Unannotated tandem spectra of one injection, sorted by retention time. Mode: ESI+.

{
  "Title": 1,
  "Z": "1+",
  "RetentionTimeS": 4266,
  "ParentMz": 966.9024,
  "mz": [415.225,485.698,562.835,639.386,682.515,683.382,684.391,686.585,709.781,710.637,711.449,781.448,868.813,879.513,881.574,904.026,910.975,928.066,942.872,948.203,949.014,949.930],
  "intensity": [1624,882,1233,942,835,2930,1336,1969,1457,3434,774,879,1609,3948,859,1023,1154,1188,755,3783,10000,3321]
}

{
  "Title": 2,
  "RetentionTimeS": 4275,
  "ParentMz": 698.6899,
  "mz": [283.273,284.264,285.318,298.318,311.289,312.378,313.355,396.461,397.478,411.396,423.449,424.455,425.507,438.487,439.468,451.548,452.526,453.467,480.535,481.553,681.042,681.720],
  "intensity": [4645,5464,2543,2337,4267,6767,2699,2100,2024,2246,3579,7187,9687,2923,1912,3345,10000,9196,2159,2927,2262,5860]
}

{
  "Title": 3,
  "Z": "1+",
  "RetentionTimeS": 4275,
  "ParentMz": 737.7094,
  "mz": [99.128,124.118,184.073,185.076,186.077,187.082,273.782,318.060,716.054,727.682],
  "intensity": [379,298,10000,3716,2759,459,326,405,316,386]
}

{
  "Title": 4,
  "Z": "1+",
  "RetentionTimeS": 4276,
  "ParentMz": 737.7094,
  "mz": [184.071,378.377,385.457,452.437,487.306,551.560,558.983,597.802,617.770,637.473,639.652,643.885,663.531,677.503,678.536,679.629,682.764,693.714,702.747,719.782,720.659,721.612],
  "intensity": [3440,1900,1795,1491,1395,2019,2308,1444,1420,1407,2933,1929,2109,2054,1612,1405,2338,1504,5003,7223,10000,2522]
}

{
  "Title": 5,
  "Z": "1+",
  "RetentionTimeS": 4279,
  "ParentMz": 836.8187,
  "mz": [184.015,438.683,443.352,508.559,526.192,532.243,551.629,552.516,583.444,651.440,652.579,674.923,749.622,776.999,780.585,790.826,801.084,806.507,819.750],
  "intensity": [1480,1758,2276,1697,1812,4123,4115,10000,1420,5772,2108,3192,4638,1440,4505,4365,3390,2829,4552]
}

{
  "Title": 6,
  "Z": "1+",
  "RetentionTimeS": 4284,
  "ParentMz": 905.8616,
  "mz": [327.271,579.619,599.597,601.520,602.516,621.537,622.678,649.544,650.564],
  "intensity": [672,765,464,7684,2747,8158,3668,10000,2973]
}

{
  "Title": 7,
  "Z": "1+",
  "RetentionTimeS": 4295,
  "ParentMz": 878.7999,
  "mz": [551.558,552.690,553.639,575.566,576.570,577.581,578.569,579.573,580.592,581.589,603.619,604.611,605.600,606.665,607.659,843.932,861.858],
  "intensity": [201,566,241,267,1147,3472,8291,10000,980,1047,746,3325,3708,412,458,231,3501]
}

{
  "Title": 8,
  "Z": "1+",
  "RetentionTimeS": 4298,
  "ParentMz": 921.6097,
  "mz": [457.407,507.524,625.450,637.766,639.606,640.930,669.563,747.592,760.601,778.772,808.944,847.851,864.598,872.862,882.922,884.012,884.861,889.943,892.480,902.980,903.981,911.920],
  "intensity": [2479,6708,1873,2781,2041,1855,2902,1967,1814,1943,2158,2399,2001,1829,3616,3472,2221,1903,2394,6145,10000,2883]
}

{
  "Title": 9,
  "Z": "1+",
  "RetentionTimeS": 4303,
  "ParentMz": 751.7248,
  "mz": [351.168,361.271,364.233,389.287,390.455,392.258,392.896,466.344,564.857,589.594,593.610,608.505,611.708,626.415,627.556,629.712,654.707,692.400,709.552,734.580,735.637,751.726],
  "intensity": [220,2404,5586,2119,587,10000,504,236,288,242,232,255,963,326,520,325,357,295,1821,4548,1260,2491]
}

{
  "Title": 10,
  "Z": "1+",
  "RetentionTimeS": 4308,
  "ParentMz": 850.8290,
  "mz": [488.759,493.594,570.458,667.364,709.492,715.764,717.835,766.071,767.878,790.590,792.686,808.666,832.855,833.765,840.289],
  "intensity": [2326,1482,2319,1992,1685,10000,1724,2330,2055,2719,1809,2066,3907,4951,2102]
}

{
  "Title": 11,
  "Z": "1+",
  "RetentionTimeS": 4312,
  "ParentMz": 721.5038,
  "mz": [184.045,210.234,231.137,323.371,348.380,360.263,365.427,394.445,412.023,422.294,455.529,595.444,635.829,662.731,678.628,685.822,687.703,696.301,703.951,705.027,705.681,707.230],
  "intensity": [1303,1164,1199,1868,1525,1309,2110,1858,1286,2132,2499,1353,1260,3338,1157,3303,1322,2131,3828,10000,6985,2080]
}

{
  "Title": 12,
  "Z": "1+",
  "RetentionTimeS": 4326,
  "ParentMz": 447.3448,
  "mz": [141.088,149.074,167.072,289.071,307.208,384.132,387.357,429.403,430.278],
  "intensity": [6348,603,230,10000,1918,260,274,1489,491]
}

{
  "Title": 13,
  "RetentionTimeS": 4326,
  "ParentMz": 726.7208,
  "mz": [95.085,123.116,258.248,264.270,283.262,284.268,311.292,312.296,313.303,339.324,363.291,368.925,396.392,424.419,425.428,452.451,453.459,469.908,480.484,481.490,582.018,656.683],
  "intensity": [3888,3649,4064,4346,8835,10000,6437,9548,4888,4492,8439,3225,3872,4641,3987,9597,6617,3442,7100,6803,3271,3971]
}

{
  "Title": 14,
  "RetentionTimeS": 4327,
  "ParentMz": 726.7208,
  "mz": [283.281,284.252,285.297,298.279,311.285,312.299,313.297,340.419,341.406,425.462,451.485,452.528,453.501,466.540,467.539,479.553,480.526,481.514,494.594,509.554,708.775,709.667],
  "intensity": [4045,5503,1895,2090,5474,6816,3232,3533,1832,3416,2871,10000,7910,2688,3286,2878,9028,9883,1660,1741,1815,2032]
}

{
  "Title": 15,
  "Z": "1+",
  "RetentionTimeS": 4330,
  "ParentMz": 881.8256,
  "mz": [551.642,552.602,553.618,554.515,577.557,578.536,579.538,580.563,581.549,582.572,583.699,605.659,606.639,607.613,608.581,609.695,794.443,798.830,863.133,863.969,864.846,865.487],
  "intensity": [419,574,752,745,1128,4167,8950,10000,8833,6455,213,468,2622,5723,4321,238,459,341,211,1045,3193,241]
}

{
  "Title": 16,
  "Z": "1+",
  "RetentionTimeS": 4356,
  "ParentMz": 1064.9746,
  "mz": [257.194,297.284,320.371,339.352,423.435,437.453,451.433,507.782,623.621,651.722,679.708,707.839,735.842,763.942,819.951,849.753,977.398,992.825,1018.497,1027.067,1047.172,1048.219],
  "intensity": [828,1985,903,942,3015,1614,874,1376,1730,2641,862,1048,855,1297,1569,1010,1378,964,980,1163,10000,1694]
}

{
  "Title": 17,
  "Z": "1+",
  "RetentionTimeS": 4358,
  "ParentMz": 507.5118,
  "mz": [149.144,205.130,237.275,253.156,279.341,285.248,299.236,303.227,333.241,335.281,345.165,363.388,365.293,417.047,419.439,433.461,447.395,451.479,453.433,454.224,489.510],
  "intensity": [293,201,214,206,223,220,219,267,267,320,283,429,243,272,204,2212,480,244,10000,504,1602]
}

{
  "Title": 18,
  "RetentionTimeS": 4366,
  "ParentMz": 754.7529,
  "mz": [311.315,312.365,339.346,340.420,341.354,367.455,368.400,369.376,382.370,395.472,396.392,423.484,424.433,425.520,438.522,451.521,452.532,453.551,467.556,695.710,696.689,737.714],
  "intensity": [3879,4729,4205,8305,3008,7177,10000,3667,2467,3680,6118,4358,9785,6007,4025,4791,9302,6274,2492,4531,4260,5531]
}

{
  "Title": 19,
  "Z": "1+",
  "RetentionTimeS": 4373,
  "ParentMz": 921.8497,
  "mz": [581.557,593.724,607.657,637.716,648.572,649.626,664.587,665.735,669.052,718.795,783.734,785.551,799.917,819.692,836.507,838.963,842.275,854.890,885.791,903.276,903.947,904.974],
  "intensity": [1253,2157,1167,1216,1098,1674,2292,1678,1345,1575,1631,2047,2496,1142,1826,2733,1098,1341,1166,2372,10000,4937]
}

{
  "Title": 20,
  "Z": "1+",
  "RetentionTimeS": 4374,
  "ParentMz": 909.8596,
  "mz": [404.375,430.240,458.523,515.385,580.800,606.796,607.600,608.838,622.278,625.552,627.636,629.356,636.698,826.915,863.879,867.971,875.954,881.162,883.124,891.953,892.858,894.148],
  "intensity": [1836,1675,3634,1417,3524,1654,2152,3338,1670,4892,1851,1400,2765,1475,3432,2598,1522,3220,1620,10000,3989,1528]
}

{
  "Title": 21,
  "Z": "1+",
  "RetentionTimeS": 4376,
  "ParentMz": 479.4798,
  "mz": [387.449,405.412,407.461,425.467,426.521,461.396,479.473],
  "intensity": [391,1597,358,10000,613,441,4858]
}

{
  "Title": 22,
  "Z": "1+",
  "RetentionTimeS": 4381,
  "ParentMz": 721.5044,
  "mz": [184.114,187.215,441.465,462.429,466.395,479.544,481.411,483.381,552.851,582.305,594.515,595.534,647.729,673.417,685.618,702.933,703.852,704.697],
  "intensity": [2317,881,1960,2215,662,616,1683,1110,1124,698,4104,1183,2484,1378,3822,3865,10000,1091]
}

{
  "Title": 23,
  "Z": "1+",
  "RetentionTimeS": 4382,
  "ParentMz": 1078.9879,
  "mz": [535.486,559.642,579.538,679.561,836.596,853.208,912.055,955.009,1016.503,1017.798,1019.580,1020.862,1022.014,1023.299,1037.217,1043.031,1046.905,1049.216,1051.576,1053.562,1061.092,1062.417],
  "intensity": [484,821,450,563,683,561,544,473,681,1118,1143,1515,987,1946,1005,597,974,2125,467,555,10000,1861]
}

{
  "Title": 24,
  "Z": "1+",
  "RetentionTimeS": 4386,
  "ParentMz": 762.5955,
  "mz": [183.990,184.962,378.159,524.517,577.670,621.684,743.857,744.748,745.807],
  "intensity": [10000,601,267,214,479,376,256,876,657]
}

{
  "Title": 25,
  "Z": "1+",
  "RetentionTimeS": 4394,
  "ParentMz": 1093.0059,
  "mz": [451.457,665.842,697.644,786.749,802.084,805.870,836.700,838.817,862.369,907.065,943.614,963.321,980.136,991.230,1003.358,1021.471,1031.289,1037.163,1057.483,1063.277,1075.119,1077.918],
  "intensity": [1063,926,1107,1239,1625,1651,2154,1277,953,2071,996,1414,1133,2026,2132,2350,2431,3358,4295,1969,10000,2224]
}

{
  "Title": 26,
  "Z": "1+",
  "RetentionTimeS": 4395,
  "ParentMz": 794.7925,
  "mz": [265.328,293.247,318.281,487.446,497.487,553.375,614.742,615.775,617.735,633.645,654.572,690.341,695.652,697.850,735.589,739.249,749.236,751.507,764.957,766.281,777.610,778.977],
  "intensity": [2141,1931,2045,2320,1666,1264,2317,5810,3037,2281,10000,1757,1968,2375,2754,2114,1301,1728,1621,3502,3759,6611]
}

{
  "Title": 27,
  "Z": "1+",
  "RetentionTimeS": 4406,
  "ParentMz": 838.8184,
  "mz": [184.001,329.183,392.455,473.555,534.622,551.801,626.552,652.951,653.674,714.802,740.783,755.667,757.791,761.623,779.594,791.743,792.511,793.218,804.896,811.066,820.780,821.839],
  "intensity": [4163,1835,1221,977,986,1311,1738,2047,10000,1116,1237,1144,1430,1606,3034,6174,1507,2301,1413,1307,8994,2812]
}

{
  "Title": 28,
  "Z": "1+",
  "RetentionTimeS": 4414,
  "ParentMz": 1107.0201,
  "mz": [395.657,451.412,693.709,714.235,752.304,779.350,801.671,844.025,883.098,907.615,943.113,974.151,1049.003,1051.091,1057.072,1058.239,1060.145,1063.219,1074.326,1087.259,1089.157,1090.121],
  "intensity": [1288,1489,1417,1275,1160,1832,1547,1904,2051,2448,1174,2052,1278,1527,1930,1601,1354,4098,2019,1603,10000,3325]
}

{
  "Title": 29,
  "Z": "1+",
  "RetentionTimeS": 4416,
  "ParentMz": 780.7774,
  "mz": [185.021,264.248,297.293,303.354,339.329,392.426,394.432,479.492,497.145,507.850,521.582,535.554,608.703,639.885,649.430,721.410,737.600,745.018,752.133,762.977,764.800,780.769],
  "intensity": [579,926,603,426,731,652,703,488,710,2340,897,1498,860,1122,956,573,588,881,531,1150,980,10000]
}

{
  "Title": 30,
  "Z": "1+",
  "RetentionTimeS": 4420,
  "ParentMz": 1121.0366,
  "mz": [388.066,451.269,624.488,693.940,735.846,848.109,848.901,866.946,875.861,909.110,946.951,987.973,998.797,1033.884,1062.934,1065.190,1076.116,1077.042,1078.305,1081.182,1093.214,1102.926],
  "intensity": [1270,1727,2651,2353,1519,1270,1163,1753,1556,1029,2391,2456,2128,1446,2207,2464,1583,1633,4002,1850,1745,10000]
}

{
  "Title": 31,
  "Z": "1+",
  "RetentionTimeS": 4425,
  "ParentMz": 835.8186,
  "mz": [116.947,118.981,123.900,125.921,151.148,184.073,185.077,322.824,457.754,505.287,534.587,568.030,732.146,771.885],
  "intensity": [271,311,257,261,274,10000,853,252,242,289,264,247,256,280]
}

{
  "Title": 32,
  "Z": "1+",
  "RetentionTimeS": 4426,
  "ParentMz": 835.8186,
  "mz": [184.130,507.248,523.430,529.542,536.460,540.413,550.565,564.623,588.028,629.564,635.509,652.832,664.642,693.806,705.798,711.856,759.466,762.698,776.721,800.069,800.959,817.833],
  "intensity": [10000,1226,1249,1768,1164,1405,2539,1769,1959,1823,1478,1244,1909,1228,1513,1025,2388,1296,3796,2464,1830,6119]
}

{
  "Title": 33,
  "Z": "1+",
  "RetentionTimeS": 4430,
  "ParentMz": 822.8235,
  "mz": [517.557,555.493,571.503,580.548,640.577,669.789,682.806,716.499,719.757,748.637,763.600,765.252,767.827,777.720,779.016,787.835,789.574,793.886,795.039,796.866,805.651,806.816],
  "intensity": [2107,2650,2103,2498,2068,2199,2356,2812,2114,2802,3824,2892,2985,1986,2945,5604,1943,3641,3004,3611,8072,10000]
}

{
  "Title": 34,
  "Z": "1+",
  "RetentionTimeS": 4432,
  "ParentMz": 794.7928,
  "mz": [197.097,325.359,367.417,405.234,409.440,423.490,479.723,507.714,521.761,523.746,526.377,536.627,614.724,632.674,643.715,653.619,673.601,681.704,688.620,735.397,752.277,776.784],
  "intensity": [2403,4401,2096,1240,1247,1419,5591,4838,1298,1342,1580,1784,5189,10000,2334,10000,2837,1196,2451,1275,1889,1718]
}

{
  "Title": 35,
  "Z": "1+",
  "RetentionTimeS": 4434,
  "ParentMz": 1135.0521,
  "mz": [257.160,423.470,519.502,650.567,680.589,750.849,768.780,791.727,882.535,951.964,952.647,1046.961,1074.449,1075.192,1079.111,1081.279,1100.571,1108.325,1116.281,1117.140,1118.042,1119.355],
  "intensity": [1172,4305,1704,955,934,1078,1462,1073,1182,2212,1262,1214,2275,1796,4846,1391,1270,948,2720,10000,1629,2813]
}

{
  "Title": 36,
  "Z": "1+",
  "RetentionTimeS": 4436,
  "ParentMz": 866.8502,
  "mz": [264.257,385.350,434.390,537.280,607.729,614.681,621.560,683.615,708.380,755.769,774.809,779.005,782.775,792.733,806.467,807.598,808.698,830.612,839.247,840.433,849.015,849.797],
  "intensity": [1371,1462,1170,1323,1616,1213,1310,6211,1130,1583,2973,2482,4174,2174,1298,10000,4710,2012,1418,1688,4825,2824]
}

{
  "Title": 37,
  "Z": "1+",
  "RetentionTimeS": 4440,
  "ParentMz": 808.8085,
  "mz": [339.328,367.344,368.422,381.431,382.377,395.377,396.333,397.194,423.496,424.494,425.194,437.488,452.488,465.558,480.567,494.729,508.471,629.793,711.634,750.726,792.046,792.800],
  "intensity": [715,4922,3975,1617,1072,2739,3923,980,8667,10000,798,1368,8169,1050,4773,1842,1292,1032,696,835,1628,1571]
}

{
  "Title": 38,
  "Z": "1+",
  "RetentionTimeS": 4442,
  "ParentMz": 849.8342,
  "mz": [253.128,373.448,550.636,578.684,615.529,619.457,643.880,665.775,713.605,719.320,753.444,762.796,775.541,790.190,791.795,797.623,813.806,823.008,831.558,832.181,833.078,849.840],
  "intensity": [215,211,214,546,216,336,347,308,306,463,234,435,382,382,564,305,446,550,388,458,1186,10000]
}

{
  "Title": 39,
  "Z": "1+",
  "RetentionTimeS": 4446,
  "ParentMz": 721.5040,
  "mz": [184.073,248.272,294.042,392.031,414.186,416.865,433.860,469.002,523.576,577.541],
  "intensity": [10000,464,548,443,569,441,432,553,441,438]
}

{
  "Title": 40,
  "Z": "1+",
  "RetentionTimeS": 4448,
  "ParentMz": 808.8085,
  "mz": [184.124,325.366,339.307,367.344,381.654,392.277,423.453,479.690,480.413,507.529,535.728,608.479,628.591,647.398,710.677,712.813,748.260,749.555,750.720,790.923,791.995,808.805],
  "intensity": [2656,1105,1553,1466,1030,1143,2539,1459,1209,2019,1520,876,1798,970,1157,1406,864,4219,830,3064,2222,10000]
}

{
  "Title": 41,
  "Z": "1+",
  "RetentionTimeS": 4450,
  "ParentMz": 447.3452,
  "mz": [99.066,141.175,149.088,264.205,289.147,307.162,366.031,387.281,389.280,429.413],
  "intensity": [1392,6865,271,255,10000,3784,209,282,443,1924]
}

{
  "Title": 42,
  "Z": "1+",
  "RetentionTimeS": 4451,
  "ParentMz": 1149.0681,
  "mz": [508.671,742.851,777.531,819.879,821.072,853.087,1022.117,1045.560,1092.112,1102.281,1103.415,1104.422,1119.464,1123.454,1131.133,1132.227],
  "intensity": [770,696,722,1769,228,861,912,512,590,784,846,1618,1032,945,10000,1161]
}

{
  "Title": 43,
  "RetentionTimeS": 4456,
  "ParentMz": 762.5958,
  "mz": [183.992,185.021,577.669,621.724,727.838,744.584,745.684],
  "intensity": [10000,634,585,222,219,1036,1287]
}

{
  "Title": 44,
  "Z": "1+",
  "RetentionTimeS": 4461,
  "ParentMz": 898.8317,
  "mz": [423.454,451.421,457.453,488.553,541.589,569.722,577.496,594.674,677.675,754.683,757.790,765.057,838.787,840.367,840.968,842.029,855.686,857.208,868.465,880.031,880.945,881.857],
  "intensity": [3326,7235,5629,2322,6039,2324,2987,2887,2437,2527,7251,2460,4850,3002,4628,1933,1892,1823,2107,8206,10000,8865]
}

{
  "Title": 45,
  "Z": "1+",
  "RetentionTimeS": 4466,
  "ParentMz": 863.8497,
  "mz": [233.072,281.255,369.084,403.681,534.383,571.623,590.561,606.697,619.527,678.518,717.521,725.682,743.535,749.476,776.074,790.698,803.540,806.575,817.953,845.767,846.941,854.472],
  "intensity": [1215,1210,1207,1547,1539,2048,1630,1269,2940,2751,1947,1539,1326,1519,1895,1420,3153,1802,1361,10000,2135,2909]
}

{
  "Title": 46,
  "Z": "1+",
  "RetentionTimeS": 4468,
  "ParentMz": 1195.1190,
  "mz": [494.567,559.645,619.856,753.566,819.709,841.329,849.910,1012.143,1041.113,1096.237,1097.489,1110.187,1123.272,1135.254,1145.297,1150.314,1153.333,1159.188,1162.369,1176.459,1177.292,1178.120],
  "intensity": [2409,1435,2142,1356,4538,2183,5327,1235,1833,1971,1841,1414,2912,2807,1165,3551,1863,1734,1417,3607,10000,989]
}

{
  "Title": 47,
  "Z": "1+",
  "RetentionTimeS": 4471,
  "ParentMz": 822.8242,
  "mz": [232.775,290.084,366.251,381.325,423.481,426.926,480.347,493.143,514.311,521.627,535.565,551.832,620.775,637.578,643.441,650.542,681.693,787.122,791.193,795.180,805.775,807.012],
  "intensity": [1274,1612,2534,2861,4228,3222,2377,1254,1205,3305,8710,2627,2201,4347,2259,3503,3098,2738,10000,4383,1632,3233]
}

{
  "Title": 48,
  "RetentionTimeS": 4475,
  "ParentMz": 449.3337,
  "mz": [142.093,177.123,235.035,289.146,290.084,291.181,307.336,308.204,309.137,347.159,363.941,364.891,373.417,389.336,390.281,391.127,393.436,404.179,407.189,413.218,431.356,437.389],
  "intensity": [1773,673,1342,1829,4903,2312,1008,1012,1939,1199,764,972,982,2015,960,1313,1993,947,1358,731,10000,990]
}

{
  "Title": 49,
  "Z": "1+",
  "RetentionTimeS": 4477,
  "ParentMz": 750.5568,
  "mz": [364.452,365.428,366.346,385.324,387.468,390.405,547.504,566.222,609.624,626.872,630.664,636.868,650.892,674.706,676.551,689.566,690.500,692.051,705.737,707.654,732.461,733.453],
  "intensity": [5169,3184,3438,1254,1913,9080,1828,1176,5898,1590,1251,1402,1256,1523,1784,1633,1938,2245,1687,4289,10000,2003]
}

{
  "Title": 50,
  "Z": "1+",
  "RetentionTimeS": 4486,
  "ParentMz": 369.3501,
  "mz": [135.090,147.102,149.102,161.089,189.123,203.223,215.160,217.250,219.239,229.280,233.208,243.204,247.280,257.233,259.247,273.282,285.294,287.302,313.309,327.268,351.284,369.345],
  "intensity": [5435,3884,3313,8066,5498,4927,3523,3003,4038,3494,9331,10000,3340,7432,6284,6650,3271,7378,3076,3674,8638,7739]
}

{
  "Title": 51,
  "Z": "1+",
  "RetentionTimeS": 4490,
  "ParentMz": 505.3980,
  "mz": [164.884,207.068,279.292,283.130,297.208,364.355,393.218,393.842,410.468,426.313,429.360,445.490,446.751,459.452,460.421,469.575,478.269,487.555,488.451,489.287,496.039,496.998],
  "intensity": [838,669,612,949,614,833,612,847,880,832,1392,2144,1544,1256,1931,1103,3773,10000,2390,1428,1361,962]
}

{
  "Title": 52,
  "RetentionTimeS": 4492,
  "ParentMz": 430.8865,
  "mz": [208.953,210.994,318.941,320.885,343.104,413.344],
  "intensity": [1219,641,5337,10000,382,317]
}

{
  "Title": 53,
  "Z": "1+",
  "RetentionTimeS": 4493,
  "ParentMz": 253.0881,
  "mz": [99.110,137.171,139.112,151.017,153.151,165.169,167.937,174.831,179.212,189.101,193.096,194.241,195.195,196.023,197.118,207.208,211.043,217.244,217.952,234.096,235.120,236.237],
  "intensity": [564,663,519,1392,1584,944,515,2100,511,486,6646,464,2617,869,708,1630,8022,2008,384,401,10000,1145]
}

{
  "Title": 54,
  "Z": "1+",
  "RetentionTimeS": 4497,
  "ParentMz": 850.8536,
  "mz": [381.391,382.432,423.503,424.519,465.466,466.539,479.542,493.909,494.720,507.654,508.546,577.416,578.554,666.680,672.650,683.692,711.782,718.775,737.654,793.627,833.601,834.651],
  "intensity": [2414,6776,5038,3174,2882,2926,3037,3455,2322,2539,10000,3566,6156,2329,3329,2523,2115,2412,2519,4105,8537,9310]
}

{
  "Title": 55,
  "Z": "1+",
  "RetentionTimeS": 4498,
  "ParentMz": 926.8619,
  "mz": [423.423,451.514,457.482,479.457,485.484,493.677,507.789,513.612,541.572,569.487,580.568,605.649,625.722,674.411,706.620,867.009,868.009,878.570,884.916,907.955,909.209,909.989],
  "intensity": [3017,6062,4483,4739,6607,2771,2431,7721,5273,1517,1217,3991,2295,2555,1230,2889,1596,2340,2212,10000,7010,2131]
}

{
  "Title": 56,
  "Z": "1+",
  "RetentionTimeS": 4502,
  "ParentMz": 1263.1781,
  "mz": [301.320,306.210,379.225,395.469,477.538,483.575,545.649,613.485,820.772,892.974,905.131,975.373,1091.034,1123.195,1175.728,1205.403,1210.385,1219.470,1220.542,1245.467,1246.255,1247.203],
  "intensity": [578,615,453,484,533,417,836,544,437,762,1189,505,607,828,539,472,462,665,766,1599,2050,10000]
}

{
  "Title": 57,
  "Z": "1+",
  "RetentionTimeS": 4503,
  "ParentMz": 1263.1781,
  "mz": [317.665,437.411,515.528,571.657,787.666,849.807,1058.371,1146.121,1166.545,1203.394,1217.289,1218.680,1228.419,1244.439,1245.475,1246.288],
  "intensity": [2519,2408,2644,1995,4451,7201,3689,2546,4638,5288,6225,8133,3720,6791,10000,3424]
}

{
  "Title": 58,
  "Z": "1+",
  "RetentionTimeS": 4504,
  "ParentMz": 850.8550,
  "mz": [196.951,228.770,244.045,485.836,615.963,724.265,768.734],
  "intensity": [8711,9557,8936,9022,9471,8711,10000]
}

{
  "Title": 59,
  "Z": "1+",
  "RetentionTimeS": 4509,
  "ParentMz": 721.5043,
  "mz": [151.083,184.117,355.273,397.350,422.355,477.478,579.855,580.655,595.387,606.629,623.678,627.381,631.630,632.422,659.915,661.571,663.530,670.302,685.476,702.658,703.645,704.822],
  "intensity": [956,6548,996,1017,895,1899,1250,3033,888,1043,1208,1866,1091,1145,1612,6648,3611,1104,1708,1948,10000,2648]
}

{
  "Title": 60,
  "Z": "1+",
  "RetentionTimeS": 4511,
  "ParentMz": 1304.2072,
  "mz": [546.611,657.544,791.659,943.610,972.991,1075.001,1077.179,1159.084,1174.092,1219.655,1234.010,1245.219,1248.810,1251.863,1255.525,1267.428,1269.096,1271.196,1275.197,1286.739,1287.612,1288.453],
  "intensity": [4219,1903,1649,3064,2876,1726,7302,1506,1371,3125,4275,4246,10000,2512,5266,2489,2823,3290,1628,8136,7345,2754]
}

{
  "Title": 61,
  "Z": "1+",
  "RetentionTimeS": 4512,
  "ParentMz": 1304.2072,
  "mz": [501.448,509.229,609.536,687.805,947.028,1087.731,1148.213,1230.456,1235.408,1239.525,1243.978,1245.306,1246.424,1247.698,1258.054,1262.568,1266.158,1268.333,1273.382,1285.485,1286.686,1288.412],
  "intensity": [1432,2553,1634,1644,975,2273,1097,5340,2682,990,7365,3198,6166,3410,10000,4750,3654,2932,2997,6907,6375,2995]
}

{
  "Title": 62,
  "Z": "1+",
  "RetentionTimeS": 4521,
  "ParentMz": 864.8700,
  "mz": [395.392,396.439,424.438,479.385,480.524,508.570,535.609,536.756,547.661,683.587,709.654,767.680,780.666,781.745,805.706,806.724,807.562,808.652,830.051,833.589,847.632,848.879],
  "intensity": [4771,3173,4961,3883,5458,10000,4241,3181,2042,6285,2511,3315,2256,2413,2749,2526,2707,4377,3013,2453,8405,2305]
}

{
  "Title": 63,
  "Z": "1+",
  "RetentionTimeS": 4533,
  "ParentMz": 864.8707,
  "mz": [337.222,393.400,423.437,430.437,451.431,454.176,507.670,512.440,535.728,560.393,566.239,679.460,697.495,702.700,767.215,776.580,804.848,805.933,821.667,830.368,846.474,847.644],
  "intensity": [1973,1704,3252,2643,6204,1756,5346,2020,2096,4221,1929,3196,1655,4096,1704,1836,1657,4589,3957,1936,6168,10000]
}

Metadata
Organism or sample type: Mus musculus
Acquired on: LTQ Orbitrap Velos
Preparation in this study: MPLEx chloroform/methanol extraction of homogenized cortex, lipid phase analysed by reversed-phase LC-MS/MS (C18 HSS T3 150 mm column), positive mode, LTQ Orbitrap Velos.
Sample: time: 4 days; method: LC-MS/MS lipidomics, positive mode, C18 150 mm; extract: MPLEx chloroform/methanol, lipid phase; treatment: mock (PBS); strain: C57BL/6J; material: brain cortex
Data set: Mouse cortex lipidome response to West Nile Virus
